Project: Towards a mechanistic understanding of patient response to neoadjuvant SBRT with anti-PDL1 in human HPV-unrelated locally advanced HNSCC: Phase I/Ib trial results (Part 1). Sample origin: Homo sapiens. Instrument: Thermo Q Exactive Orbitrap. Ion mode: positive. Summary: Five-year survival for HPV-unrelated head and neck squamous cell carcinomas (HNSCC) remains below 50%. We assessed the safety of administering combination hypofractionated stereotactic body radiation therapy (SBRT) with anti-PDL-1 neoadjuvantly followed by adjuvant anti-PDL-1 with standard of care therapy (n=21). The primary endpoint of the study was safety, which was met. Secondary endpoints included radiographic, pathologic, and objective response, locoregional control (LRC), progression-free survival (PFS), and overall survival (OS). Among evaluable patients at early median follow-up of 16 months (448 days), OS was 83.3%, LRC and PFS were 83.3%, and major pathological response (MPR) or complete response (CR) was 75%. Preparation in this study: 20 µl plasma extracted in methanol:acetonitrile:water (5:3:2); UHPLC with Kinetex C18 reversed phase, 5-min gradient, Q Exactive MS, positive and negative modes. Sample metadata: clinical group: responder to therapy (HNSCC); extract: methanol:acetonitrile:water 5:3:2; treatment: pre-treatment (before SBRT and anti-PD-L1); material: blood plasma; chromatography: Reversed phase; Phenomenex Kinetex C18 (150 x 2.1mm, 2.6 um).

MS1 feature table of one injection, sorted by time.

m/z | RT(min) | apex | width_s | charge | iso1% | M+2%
75.064 | 3.59 | 4.6e4 | 9 | - | - | -
83.082 | 3.59 | 3.2e4 | 10 | - | - | -
121.051 | 3.59 | 3.3e4 | 35 | - | - | -
374.098 | 3.59 | 2.0e4 | 3 | - | - | -
132.066 | 3.59 | 1.9e4 | 2 | - | - | -
107.061 | 3.60 | 3.4e5 | 31 | - | - | -
96.069 | 3.60 | 3.3e5 | 30 | - | - | -
111.056 | 3.60 | 3.1e5 | 10 | - | - | -
101.067 | 3.60 | 1.9e5 | 31 | - | - | -
102.055 | 3.60 | 1.4e5 | 31 | - | - | -
105.045 | 3.60 | 1.2e5 | 30 | - | - | -
114.055 | 3.60 | 5.9e4 | 31 | - | - | -
82.042 | 3.60 | 5.5e4 | 7 | - | - | -
67.030 | 3.60 | 4.9e4 | 34 | - | - | -
82.639 | 3.60 | 4.1e4 | 4 | - | - | -
85.029 | 3.60 | 2.7e4 | 37 | - | - | -
112.051 | 3.61 | 2.3e5 | 30 | - | - | -
86.061 | 3.61 | 1.9e5 | 38 | - | - | -
123.079 | 3.61 | 1.5e5 | 35 | - | - | -
84.032 | 3.61 | 1.5e5 | 12 | - | - | -
93.045 | 3.61 | 1.2e5 | 31 | - | - | -
125.054 | 3.61 | 8.7e4 | 31 | - | - | -
162.103 | 3.61 | 7.4e4 | 29 | - | - | -
121.059 | 3.61 | 5.2e4 | 31 | - | - | -
70.041 | 3.61 | 4.9e4 | 6 | - | - | -
109.059 | 3.61 | 4.2e4 | 29 | - | - | -
122.035 | 3.61 | 4.0e4 | 29 | - | - | -
176.101 | 3.61 | 3.9e4 | 30 | - | - | -
116.046 | 3.61 | 3.7e4 | 27 | - | - | -
125.035 | 3.61 | 3.6e4 | 29 | - | - | -
164.105 | 3.61 | 2.6e4 | 10 | - | - | -
114.030 | 3.61 | 2.2e4 | 11 | - | - | -
139.988 | 3.61 | 2.2e4 | 4 | - | - | -
228.124 | 3.61 | 2.1e4 | 3 | - | - | -
98.097 | 3.61 | 2.0e4 | 4 | - | - | -
134.045 | 3.61 | 1.9e4 | 3 | - | - | -
190.072 | 3.61 | 7.9e4 | 30 | - | - | -
146.117 | 3.61 | 4.6e4 | 4 | - | - | -
391.284 | 3.61 | 3.6e4 | 8 | - | - | -
122.097 | 3.61 | 2.4e4 | 3 | - | - | -
636.758 | 3.61 | 2.4e4 | 3 | - | - | -
256.263 | 3.61 | 2.3e4 | 4 | - | - | -
152.118 | 3.62 | 8.7e4 | 26 | - | - | -
83.486 | 3.62 | 4.5e4 | 7 | - | - | -
259.130 | 3.62 | 2.4e4 | 26 | - | - | -
136.062 | 3.62 | 2.2e5 | 38 | - | - | -
177.113 | 3.62 | 2.0e5 | 30 | - | - | -
163.061 | 3.62 | 1.1e5 | 31 | - | - | -
162.077 | 3.62 | 6.1e4 | 17 | - | - | -
140.058 | 3.62 | 4.9e4 | 32 | - | - | -
167.056 | 3.62 | 4.1e4 | 12 | - | - | -
189.101 | 3.62 | 4.0e4 | 15 | - | - | -
164.095 | 3.62 | 3.7e4 | 3 | - | - | -
186.087 | 3.62 | 3.7e4 | 28 | - | - | -
144.102 | 3.62 | 3.1e4 | 27 | - | - | -
611.167 | 3.62 | 2.6e4 | 11 | - | - | -
208.083 | 3.62 | 2.6e4 | 10 | - | - | -
154.093 | 3.62 | 2.2e4 | 4 | - | - | -
139.061 | 3.63 | 8.8e4 | 30 | - | - | -
162.085 | 3.63 | 7.7e4 | 30 | - | - | -
170.056 | 3.63 | 6.0e4 | 23 | - | - | -
178.080 | 3.63 | 2.6e4 | 18 | - | - | -
83.074 | 3.63 | 2.3e4 | 3 | - | - | -
182.985 | 3.64 | 2.7e5 | 8 | - | - | -
82.066 | 3.64 | 1.8e5 | 32 | - | - | -
88.076 | 3.64 | 1.5e5 | 36 | - | - | -
154.061 | 3.64 | 1.4e5 | 31 | - | - | -
127.050 | 3.64 | 1.3e5 | 31 | - | - | -
133.051 | 3.64 | 1.0e5 | 30 | - | - | -
138.995 | 3.64 | 8.0e4 | 2 | - | - | -
126.030 | 3.64 | 7.3e4 | 8 | - | - | -
204.124 | 3.64 | 6.0e4 | 11 | - | - | -
127.106 | 3.64 | 3.9e4 | 15 | - | - | -
283.263 | 3.64 | 3.6e4 | 14 | - | - | -
231.135 | 3.64 | 3.4e4 | 24 | - | - | -
206.140 | 3.64 | 3.3e4 | 25 | - | - | -
164.118 | 3.64 | 3.2e4 | 30 | - | - | -
240.232 | 3.64 | 2.3e4 | 4 | - | - | -
264.090 | 3.64 | 2.1e4 | 4 | - | - | -
298.082 | 3.64 | 2.1e4 | 4 | - | - | -
628.193 | 3.64 | 1.9e4 | 4 | - | - | -
213.088 | 3.64 | 1.7e4 | 2 | - | - | -
109.076 | 3.64 | 3.5e5 | 14 | - | - | -
151.098 | 3.64 | 2.5e5 | 27 | 1 | 9 | -
123.067 | 3.64 | 2.1e5 | 30 | - | - | -
150.103 | 3.64 | 1.7e5 | 30 | - | - | -
125.108 | 3.64 | 1.1e5 | 26 | - | - | -
98.080 | 3.64 | 7.1e4 | 30 | - | - | -
181.145 | 3.64 | 4.6e4 | 9 | - | - | -
160.087 | 3.64 | 4.2e4 | 22 | - | - | -
155.081 | 3.64 | 4.1e4 | 27 | - | - | -
154.134 | 3.64 | 3.9e4 | 31 | - | - | -
94.066 | 3.64 | 3.8e4 | 11 | - | - | -
118.065 | 3.64 | 3.8e4 | 6 | - | - | -
129.102 | 3.64 | 3.6e4 | 7 | - | - | -
208.957 | 3.64 | 3.0e4 | 10 | - | - | -
136.070 | 3.64 | 2.8e4 | 5 | - | - | -
159.113 | 3.64 | 2.6e4 | 7 | - | - | -
110.522 | 3.64 | 2.4e4 | 5 | - | - | -
170.096 | 3.64 | 2.1e4 | 5 | - | - | -
70.066 | 3.65 | 2.2e5 | 27 | - | - | -
142.097 | 3.65 | 8.6e4 | 27 | - | - | -
119.082 | 3.65 | 4.1e4 | 30 | - | - | -
217.120 | 3.65 | 2.4e4 | 9 | - | - | -
88.096 | 3.65 | 2.2e4 | 6 | - | - | -
125.082 | 3.65 | 1.8e5 | 38 | - | - | -
113.035 | 3.65 | 8.9e4 | 33 | - | - | -
101.108 | 3.65 | 6.0e4 | 10 | - | - | -
143.081 | 3.65 | 5.9e4 | 24 | - | - | -
125.059 | 3.65 | 3.9e4 | 26 | - | - | -
104.071 | 3.65 | 3.5e4 | 36 | - | - | -
234.098 | 3.65 | 3.4e4 | 29 | - | - | -
154.086 | 3.65 | 3.3e4 | 6 | - | - | -
85.053 | 3.65 | 2.8e4 | 11 | - | - | -
161.078 | 3.65 | 2.8e4 | 4 | - | - | -
203.112 | 3.65 | 2.6e4 | 7 | - | - | -
171.066 | 3.65 | 2.2e4 | 4 | - | - | -
299.258 | 3.65 | 2.0e4 | 7 | - | - | -
216.124 | 3.66 | 4.6e4 | 24 | - | - | -
133.076 | 3.66 | 4.0e4 | 26 | - | - | -
199.988 | 3.66 | 3.7e4 | 6 | - | - | -
239.104 | 3.66 | 2.8e4 | 6 | - | - | -
198.077 | 3.66 | 2.6e4 | 4 | - | - | -
138.055 | 3.66 | 2.5e4 | 24 | - | - | -
228.124 | 3.66 | 2.2e4 | 5 | - | - | -
84.056 | 3.67 | 3.6e5 | 31 | - | - | -
100.051 | 3.67 | 3.3e5 | 31 | - | - | -
128.118 | 3.67 | 2.9e5 | 7 | - | - | -
111.056 | 3.67 | 2.9e5 | 3 | 1 | 8 | -
99.092 | 3.67 | 2.3e5 | 27 | - | - | -
92.035 | 3.67 | 1.8e5 | 7 | - | - | -
115.087 | 3.67 | 1.6e5 | 27 | - | - | -
165.113 | 3.67 | 1.6e5 | 26 | - | - | -
128.082 | 3.67 | 1.1e5 | 31 | - | - | -
88.040 | 3.67 | 1.0e5 | 29 | - | - | -
117.030 | 3.67 | 9.4e4 | 21 | - | - | -
156.040 | 3.67 | 9.2e4 | 21 | - | - | -
111.075 | 3.67 | 7.4e4 | 30 | - | - | -
131.045 | 3.67 | 6.9e4 | 9 | - | - | -
100.027 | 3.67 | 5.3e4 | 26 | - | - | -
117.022 | 3.67 | 5.3e4 | 10 | - | - | -
103.087 | 3.67 | 4.5e4 | 10 | - | - | -
155.056 | 3.67 | 3.8e4 | 21 | - | - | -
86.084 | 3.67 | 3.6e4 | 3 | - | - | -
109.051 | 3.67 | 3.3e4 | 30 | - | - | -
148.070 | 3.67 | 2.1e4 | 4 | - | - | -
151.087 | 3.67 | 2.1e4 | 7 | - | - | -
123.043 | 3.68 | 3.5e4 | 23 | - | - | -
366.373 | 3.68 | 2.8e4 | 4 | - | - | -
83.037 | 3.68 | 2.7e4 | 7 | - | - | -
227.154 | 3.68 | 2.3e4 | 3 | - | - | -
158.154 | 3.68 | 2.3e4 | 9 | - | - | -
202.109 | 3.68 | 2.1e5 | 30 | - | - | -
188.093 | 3.68 | 1.5e5 | 30 | - | - | -
132.056 | 3.68 | 1.2e5 | 29 | - | - | -
174.077 | 3.68 | 8.1e4 | 22 | - | - | -
82.042 | 3.68 | 5.4e4 | 6 | - | - | -
463.130 | 3.68 | 5.3e4 | 32 | - | - | -
147.079 | 3.68 | 5.1e4 | 10 | - | - | -
446.120 | 3.68 | 4.7e4 | 24 | - | - | -
175.061 | 3.68 | 4.0e4 | 15 | - | - | -
201.101 | 3.68 | 3.8e4 | 21 | - | - | -
230.103 | 3.68 | 3.7e4 | 32 | - | - | -
107.048 | 3.68 | 3.6e4 | 29 | - | - | -
212.093 | 3.68 | 3.5e4 | 6 | - | - | -
118.040 | 3.68 | 2.6e4 | 8 | - | - | -
102.068 | 3.68 | 2.0e4 | 4 | - | - | -
145.985 | 3.68 | 2.0e4 | 8 | - | - | -
194.104 | 3.68 | 1.9e4 | 4 | - | - | -
94.053 | 3.69 | 2.9e5 | 30 | - | - | -
176.106 | 3.69 | 1.8e5 | 29 | - | - | -
122.059 | 3.69 | 7.5e4 | 30 | - | - | -
128.058 | 3.69 | 7.2e4 | 12 | - | - | -
355.069 | 3.69 | 6.6e4 | 30 | - | - | -
180.090 | 3.69 | 6.2e4 | 13 | - | - | -
165.983 | 3.69 | 5.8e4 | 5 | - | - | -
79.042 | 3.69 | 5.6e4 | 25 | - | - | -
143.034 | 3.69 | 4.9e4 | 13 | - | - | -
127.039 | 3.69 | 4.8e4 | 13 | - | - | -
125.084 | 3.69 | 4.5e4 | 29 | - | - | -
447.117 | 3.69 | 4.2e4 | 9 | - | - | -
168.113 | 3.69 | 3.8e4 | 31 | - | - | -
198.107 | 3.69 | 3.5e4 | 31 | - | - | -
164.095 | 3.69 | 3.0e4 | 3 | - | - | -
92.038 | 3.69 | 2.6e4 | 4 | - | - | -
205.096 | 3.69 | 2.5e4 | 3 | - | - | -
169.977 | 3.69 | 1.8e4 | 4 | - | - | -
128.118 | 3.71 | 3.2e5 | 4 | - | - | -
153.113 | 3.71 | 2.3e5 | 4 | - | - | -
167.129 | 3.71 | 1.3e5 | 1 | - | - | -
172.072 | 3.71 | 9.1e4 | 3 | - | - | -
145.061 | 3.71 | 8.7e4 | 3 | - | - | -
114.103 | 3.71 | 8.0e4 | 4 | - | - | -
106.040 | 3.71 | 7.5e4 | 12 | - | - | -
224.063 | 3.71 | 5.6e4 | 11 | - | - | -
99.019 | 3.71 | 5.2e4 | 3 | - | - | -
139.123 | 3.71 | 5.1e4 | 4 | - | - | -
96.045 | 3.71 | 3.3e4 | 34 | - | - | -
86.037 | 3.71 | 3.3e4 | 7 | - | - | -
155.118 | 3.71 | 3.2e4 | 29 | - | - | -
137.107 | 3.71 | 3.0e4 | 9 | - | - | -
81.054 | 3.71 | 2.6e4 | 4 | - | - | -
156.113 | 3.71 | 2.4e4 | 4 | - | - | -
84.069 | 3.71 | 2.4e4 | 3 | - | - | -
164.057 | 3.71 | 2.2e4 | 3 | - | - | -
156.065 | 3.71 | 2.1e4 | 5 | - | - | -
75.032 | 3.71 | 2.0e4 | 1 | - | - | -
122.048 | 3.71 | 1.8e4 | 3 | - | - | -
96.081 | 3.71 | 1.6e4 | 3 | - | - | -
97.064 | 3.71 | 2.9e5 | 31 | - | - | -
111.056 | 3.71 | 2.8e5 | 3 | - | - | -
98.048 | 3.71 | 2.2e5 | 31 | - | - | -
178.085 | 3.71 | 1.6e5 | 31 | - | - | -
176.093 | 3.71 | 1.4e5 | 31 | - | - | -
79.030 | 3.71 | 1.1e5 | 25 | - | - | -
133.063 | 3.71 | 9.2e4 | 30 | - | - | -
108.069 | 3.71 | 8.8e4 | 30 | - | - | -
227.104 | 3.71 | 6.5e4 | 14 | - | - | -
97.053 | 3.71 | 6.3e4 | 13 | - | - | -
109.064 | 3.71 | 6.2e4 | 10 | - | - | -
82.030 | 3.71 | 5.9e4 | 31 | - | - | -
141.102 | 3.71 | 5.8e4 | 32 | - | - | -
155.069 | 3.71 | 5.0e4 | 3 | - | - | -
192.100 | 3.71 | 4.2e4 | 25 | - | - | -
86.072 | 3.71 | 3.9e4 | 30 | - | - | -
203.093 | 3.71 | 3.7e4 | 9 | - | - | -
161.078 | 3.71 | 3.6e4 | 3 | - | - | -
148.051 | 3.71 | 3.0e4 | 3 | - | - | -
164.106 | 3.71 | 2.9e4 | 2 | - | - | -
217.096 | 3.71 | 2.8e4 | 4 | - | - | -
668.175 | 3.71 | 2.8e4 | 12 | - | - | -
236.114 | 3.71 | 2.6e4 | 4 | - | - | -
226.108 | 3.71 | 2.1e4 | 4 | - | - | -
464.130 | 3.71 | 2.1e4 | 3 | - | - | -
109.102 | 3.71 | 1.9e4 | 4 | - | - | -
177.109 | 3.71 | 1.8e4 | 3 | - | - | -
391.284 | 3.71 | 1.6e4 | 3 | - | - | -
86.084 | 3.72 | 2.7e4 | 3 | - | - | -
87.045 | 3.72 | 1.8e4 | 7 | - | - | -
178.991 | 3.73 | 3.0e4 | 1 | - | - | -
86.074 | 3.73 | 2.2e4 | 3 | - | - | -
82.043 | 3.74 | 4.5e4 | 2 | - | - | -
159.113 | 3.74 | 1.8e4 | 4 | - | - | -
338.341 | 3.75 | 4.3e4 | 3 | - | - | -
268.263 | 3.75 | 1.3e4 | 2 | - | - | -
173.079 | 3.76 | 1.4e4 | 2 | - | - | -
138.906 | 3.76 | 1.3e4 | 2 | - | - | -
838.510 | 3.76 | 2.9e4 | 2 | - | - | -
236.998 | 3.76 | 2.7e4 | 2 | - | - | -
89.069 | 3.77 | 3.0e5 | 3 | - | - | -
780.551 | 3.77 | 3.0e5 | 4 | 1 | 51 | -
80.949 | 3.77 | 2.1e5 | 6 | - | - | -
804.551 | 3.77 | 1.1e5 | 6 | - | - | -
82.946 | 3.77 | 7.0e4 | 5 | - | - | -
832.582 | 3.77 | 6.2e4 | 5 | - | - | -
725.556 | 3.77 | 5.1e4 | 4 | 1 | 46 | -
218.920 | 3.77 | 3.0e4 | 2 | - | - | -
848.536 | 3.77 | 2.9e4 | 2 | - | - | -
797.585 | 3.77 | 2.2e4 | 3 | - | - | -
106.046 | 3.77 | 2.1e4 | 2 | - | - | -
90.977 | 3.78 | 3.2e5 | 2 | - | - | -
226.951 | 3.78 | 2.0e5 | 2 | - | - | -
158.964 | 3.78 | 1.3e5 | 2 | - | - | -
216.923 | 3.78 | 1.0e5 | 2 | - | - | -
770.566 | 3.78 | 3.0e4 | 3 | 1 | 43 | -
118.123 | 3.78 | 2.9e4 | 2 | - | - | -
135.003 | 3.78 | 2.9e4 | 2 | - | - | -
96.922 | 3.78 | 2.8e4 | 7 | - | - | -
829.555 | 3.78 | 1.6e4 | 2 | - | - | -
247.166 | 3.78 | 4.0e4 | 2 | - | - | -
130.159 | 3.79 | 1.3e5 | 2 | - | - | -
412.777 | 3.79 | 1.4e5 | 4 | - | - | -
102.533 | 3.80 | 3.7e5 | 2 | - | - | -
99.513 | 3.80 | 3.6e5 | 6 | - | - | -
82.538 | 3.80 | 3.5e5 | 1 | - | - | -
181.988 | 3.80 | 3.4e5 | 2 | - | - | -
89.009 | 3.80 | 3.4e5 | 4 | - | - | -
354.932 | 3.80 | 3.4e5 | 1 | 1 | 29 | -
112.518 | 3.80 | 3.3e5 | 3 | - | - | -
418.748 | 3.80 | 3.3e5 | 3 | 2 | 57 | -
410.761 | 3.80 | 3.3e5 | 2 | 2 | 67 | -
98.962 | 3.80 | 3.2e5 | 4 | - | - | -
200.996 | 3.80 | 3.1e5 | 1 | - | - | -
103.051 | 3.80 | 3.0e5 | 2 | - | - | -
182.962 | 3.80 | 2.8e5 | 2 | - | - | -
140.986 | 3.80 | 2.7e5 | 2 | - | - | -
134.530 | 3.80 | 2.6e5 | 3 | - | - | -
411.769 | 3.80 | 2.6e5 | 1 | - | - | -
69.995 | 3.80 | 2.6e5 | 2 | - | - | -
143.959 | 3.80 | 2.4e5 | 1 | - | - | -
310.154 | 3.80 | 2.3e5 | 4 | - | - | -
478.329 | 3.80 | 2.3e5 | 4 | - | - | -
289.631 | 3.80 | 2.3e5 | 4 | - | - | -
756.553 | 3.80 | 2.3e5 | 3 | 1 | 36 | -
280.655 | 3.80 | 2.2e5 | 5 | - | - | -
103.032 | 3.80 | 2.2e5 | 3 | - | - | -
125.038 | 3.80 | 2.2e5 | 2 | - | - | -
176.953 | 3.80 | 2.2e5 | 6 | - | - | -
221.994 | 3.80 | 2.1e5 | 2 | - | - | -
188.978 | 3.80 | 2.1e5 | 2 | - | - | -
133.993 | 3.80 | 2.0e5 | 6 | - | - | -
192.062 | 3.80 | 2.0e5 | 2 | - | - | -
732.553 | 3.80 | 2.0e5 | 4 | 1 | 59 | -
419.757 | 3.80 | 2.0e5 | 4 | - | - | -
184.018 | 3.80 | 1.9e5 | 2 | - | - | -
142.991 | 3.80 | 1.9e5 | 2 | - | - | -
208.015 | 3.80 | 1.9e5 | 2 | - | - | -
193.504 | 3.80 | 1.9e5 | 1 | - | - | -
401.762 | 3.80 | 1.9e5 | 2 | - | - | -
219.976 | 3.80 | 1.8e5 | 6 | - | - | -
100.012 | 3.80 | 1.8e5 | 3 | - | - | -
834.601 | 3.80 | 1.8e5 | 3 | 1 | 44 | -
199.015 | 3.80 | 1.8e5 | 6 | - | - | -
391.777 | 3.80 | 1.7e5 | 5 | 2 | 57 | -
146.118 | 3.80 | 1.7e5 | 1 | - | - | -
296.146 | 3.80 | 1.6e5 | 10 | - | - | -
342.278 | 3.80 | 1.6e5 | 6 | - | - | -
153.033 | 3.80 | 1.6e5 | 1 | - | - | -
420.764 | 3.80 | 1.6e5 | 4 | - | - | -
301.168 | 3.80 | 1.5e5 | 5 | - | - | -
169.046 | 3.80 | 1.5e5 | 1 | - | - | -
772.584 | 3.80 | 1.4e5 | 3 | - | - | -
785.649 | 3.80 | 1.4e5 | 4 | - | - | -
119.026 | 3.80 | 1.4e5 | 2 | - | - | -
766.573 | 3.80 | 1.3e5 | 4 | - | - | -
207.501 | 3.80 | 1.3e5 | 4 | - | - | -
198.011 | 3.80 | 1.3e5 | 1 | - | - | -
70.992 | 3.80 | 1.3e5 | 2 | - | - | -
115.557 | 3.80 | 1.3e5 | 2 | - | - | -
134.032 | 3.80 | 1.2e5 | 1 | - | - | -
813.683 | 3.80 | 1.2e5 | 5 | - | - | -
87.510 | 3.80 | 1.2e5 | 7 | - | - | -
142.984 | 3.80 | 1.2e5 | 4 | - | - | -
289.143 | 3.80 | 1.1e5 | 1 | - | - | -
171.959 | 3.80 | 1.1e5 | 6 | - | - | -
115.059 | 3.80 | 1.1e5 | 1 | - | - | -
216.981 | 3.80 | 1.1e5 | 5 | - | - | -
240.232 | 3.80 | 9.3e4 | 1 | - | - | -
794.604 | 3.80 | 9.3e4 | 1 | - | - | -
796.584 | 3.80 | 9.2e4 | 2 | - | - | -
614.776 | 3.80 | 8.7e4 | 1 | - | - | -
72.082 | 3.80 | 8.5e4 | 1 | - | - | -
70.014 | 3.80 | 8.2e4 | 2 | - | - | -
173.067 | 3.80 | 8.1e4 | 2 | - | - | -
143.011 | 3.80 | 7.2e4 | 1 | - | - | -
237.020 | 3.81 | 3.4e5 | 6 | - | - | -
150.996 | 3.81 | 3.2e5 | 18 | - | - | -
124.957 | 3.81 | 2.7e5 | 6 | - | - | -
124.544 | 3.81 | 2.6e5 | 2 | - | - | -
701.558 | 3.81 | 2.6e5 | 5 | - | - | -
119.014 | 3.81 | 2.4e5 | 6 | - | - | -
157.989 | 3.81 | 2.3e5 | 14 | - | - | -
200.012 | 3.81 | 2.2e5 | 6 | - | - | -
91.009 | 3.81 | 2.1e5 | 3 | - | - | -
729.590 | 3.81 | 2.1e5 | 5 | 1 | 57 | -
165.991 | 3.81 | 2.1e5 | 3 | - | - | -
407.756 | 3.81 | 1.9e5 | 5 | 2 | 41 | -
191.014 | 3.81 | 1.9e5 | 4 | - | - | -
131.022 | 3.81 | 1.8e5 | 3 | - | - | -
82.023 | 3.81 | 1.8e5 | 3 | - | - | -
196.993 | 3.81 | 1.7e5 | 6 | - | - | -
108.523 | 3.81 | 1.7e5 | 4 | - | - | -
811.667 | 3.81 | 1.6e5 | 3 | - | - | -
100.957 | 3.81 | 1.4e5 | 2 | - | - | -
112.517 | 3.81 | 1.3e5 | 1 | - | - | -
92.504 | 3.81 | 1.3e5 | 5 | - | - | -
542.322 | 3.81 | 1.3e5 | 6 | - | - | -
178.949 | 3.81 | 1.2e5 | 6 | - | - | -
99.014 | 3.81 | 1.2e5 | 4 | - | - | -
689.558 | 3.81 | 1.2e5 | 5 | - | - | -
108.962 | 3.81 | 1.1e5 | 7 | - | - | -
197.020 | 3.81 | 1.1e5 | 1 | - | - | -
432.764 | 3.81 | 1.0e5 | 6 | - | - | -
211.010 | 3.81 | 8.7e4 | 1 | - | - | -
356.293 | 3.81 | 8.4e4 | 4 | - | - | -
138.055 | 3.81 | 2.4e5 | 2 | - | - | -
152.047 | 3.81 | 9.4e4 | 6 | - | - | -
130.035 | 3.81 | 8.3e4 | 5 | - | - | -
759.637 | 3.82 | 9.8e4 | 4 | - | - | -
108.525 | 3.82 | 9.7e4 | 6 | - | - | -
131.024 | 3.82 | 9.4e4 | 7 | - | - | -
125.000 | 3.82 | 9.2e4 | 4 | - | - | -
497.343 | 3.82 | 2.5e5 | 6 | - | - | -
120.026 | 3.82 | 1.6e5 | 5 | - | - | -
289.135 | 3.82 | 1.4e5 | 4 | - | - | -
343.787 | 3.83 | 3.7e5 | 5 | - | - | -
468.308 | 3.83 | 2.0e5 | 4 | - | - | -
115.016 | 3.83 | 1.5e5 | 6 | - | - | -
98.014 | 3.83 | 1.3e5 | 8 | - | - | -
702.562 | 3.83 | 1.2e5 | 5 | - | - | -
202.509 | 3.83 | 8.1e4 | 15 | - | - | -
192.022 | 3.83 | 1.6e5 | 8 | - | - | -
546.355 | 3.83 | 1.4e5 | 5 | - | - | -
150.988 | 3.83 | 1.1e5 | 3 | - | - | -
113.519 | 3.83 | 1.1e5 | 6 | - | - | -
154.967 | 3.84 | 2.0e5 | 6 | - | - | -
352.291 | 3.84 | 1.8e5 | 5 | - | - | -
157.994 | 3.84 | 1.4e5 | 19 | - | - | -
195.020 | 3.84 | 9.7e4 | 6 | - | - | -
142.987 | 3.84 | 9.4e4 | 4 | - | - | -
